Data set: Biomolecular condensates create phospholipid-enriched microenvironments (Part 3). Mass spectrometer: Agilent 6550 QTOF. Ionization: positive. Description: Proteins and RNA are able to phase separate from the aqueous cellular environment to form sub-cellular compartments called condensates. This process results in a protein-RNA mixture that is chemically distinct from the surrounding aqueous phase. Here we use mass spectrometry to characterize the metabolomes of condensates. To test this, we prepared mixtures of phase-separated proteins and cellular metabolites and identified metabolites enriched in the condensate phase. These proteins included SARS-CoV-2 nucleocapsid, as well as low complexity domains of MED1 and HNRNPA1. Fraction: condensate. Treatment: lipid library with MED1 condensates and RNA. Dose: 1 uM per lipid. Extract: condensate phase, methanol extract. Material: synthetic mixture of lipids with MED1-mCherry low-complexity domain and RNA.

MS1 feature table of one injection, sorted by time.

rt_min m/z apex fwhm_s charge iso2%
8.31 261.145 1.5e4 12 - -
8.31 314.183 1.2e4 9 - -
8.31 276.195 1.1e4 13 - -
8.31 793.633 8.6e3 5 - -
8.33 153.064 2.0e4 33 - -
8.33 319.139 1.5e4 9 - -
8.33 297.241 1.5e4 52 - -
8.33 285.206 1.3e4 50 - -
8.33 264.196 9.1e3 23 - -
8.33 169.088 8.0e3 22 - -
8.34 116.107 3.0e4 56 - -
8.34 359.184 1.8e4 21 - -
8.34 283.225 1.7e4 56 - -
8.34 399.107 1.3e4 28 - -
8.34 281.137 1.2e4 13 - -
8.34 251.130 1.0e4 10 - -
8.34 299.162 9.7e3 12 - -
8.34 734.021 8.7e3 8 - -
8.34 341.269 7.5e3 10 - -
8.34 265.143 7.4e3 4 - -
8.36 376.211 1.9e4 20 - -
8.36 313.236 1.5e4 51 - -
8.36 200.053 1.4e4 16 - -
8.36 324.217 1.3e4 41 - -
8.36 224.165 1.0e4 31 - -
8.36 287.126 8.9e3 4 - -
8.36 279.193 8.4e3 24 - -
8.38 188.090 1.5e4 34 - -
8.38 148.043 9.8e3 5 - -
8.38 289.142 9.1e3 9 - -
8.38 301.142 8.4e3 6 - -
8.39 790.632 3.2e4 12 1 -
8.39 295.186 3.2e4 7 - -
8.39 214.033 3.1e4 7 - -
8.39 168.102 1.7e4 49 - -
8.39 309.205 1.5e4 52 - -
8.39 1048.642 1.5e4 11 1 -
8.39 228.081 8.1e3 5 - -
8.41 391.019 2.1e4 35 - -
8.41 756.551 1.2e4 14 - -
8.41 239.129 1.1e4 9 - -
8.41 230.175 8.8e3 24 - -
8.43 192.051 3.1e4 10 - -
8.43 285.172 9.0e3 21 - -
8.43 165.114 8.2e3 9 - -
8.44 146.045 1.2e4 9 - -
8.46 769.548 1.9e4 14 2 -
8.48 368.254 1.4e4 36 - -
8.48 271.185 1.2e4 9 - -
8.49 307.150 1.2e4 24 - -
8.49 243.195 9.1e3 28 - -
8.53 208.120 2.3e4 10 - -
8.53 192.123 2.2e4 10 - -
8.53 854.519 1.7e4 12 - -
8.53 255.194 1.6e4 44 - -
8.53 167.107 1.1e4 27 - -
8.53 181.052 9.0e3 13 - -
8.53 171.111 6.7e3 12 - -
8.54 249.109 4.4e4 20 - -
8.54 208.166 2.6e4 8 - -
8.54 327.208 1.3e4 36 - -
8.54 281.174 7.5e3 11 - -
8.56 208.159 3.9e4 11 - -
8.56 173.056 2.5e4 12 - -
8.56 209.189 1.7e4 64 - -
8.56 267.159 1.7e4 52 - -
8.56 271.190 1.2e4 9 - -
8.56 303.269 9.5e3 21 - -
8.56 269.174 8.4e3 18 - -
8.56 356.243 7.1e3 11 - -
8.57 420.332 2.5e4 96 1 -
8.57 415.212 2.2e4 71 - -
8.57 277.251 1.8e4 59 - -
8.57 241.181 1.6e4 49 - -
8.57 342.227 1.5e4 50 - -
8.57 267.125 1.4e4 40 - -
8.57 267.195 1.3e4 37 - -
8.57 271.227 1.1e4 34 - -
8.57 205.159 1.0e4 29 - -
8.57 181.121 9.9e3 20 - -
8.57 134.081 9.7e3 12 - -
8.57 111.053 9.5e3 25 - -
8.57 183.102 8.6e3 19 - -
8.57 663.454 8.4e3 16 - -
8.57 354.285 7.9e3 22 - -
8.57 585.430 7.7e3 6 - -
8.57 261.221 6.9e3 8 - -
8.57 165.093 6.6e3 10 - -
8.57 339.340 6.3e3 8 - -
8.59 209.155 2.7e4 86 - -
8.59 291.265 2.5e4 79 - -
8.59 89.070 2.1e4 65 - -
8.59 354.230 1.9e4 52 - -
8.59 165.055 1.7e4 52 - -
8.59 235.170 1.7e4 28 - -
8.59 196.170 1.6e4 38 - -
8.59 254.175 1.6e4 49 - -
8.59 265.253 1.4e4 39 - -
8.59 195.137 1.3e4 41 - -
8.59 162.077 1.3e4 15 - -
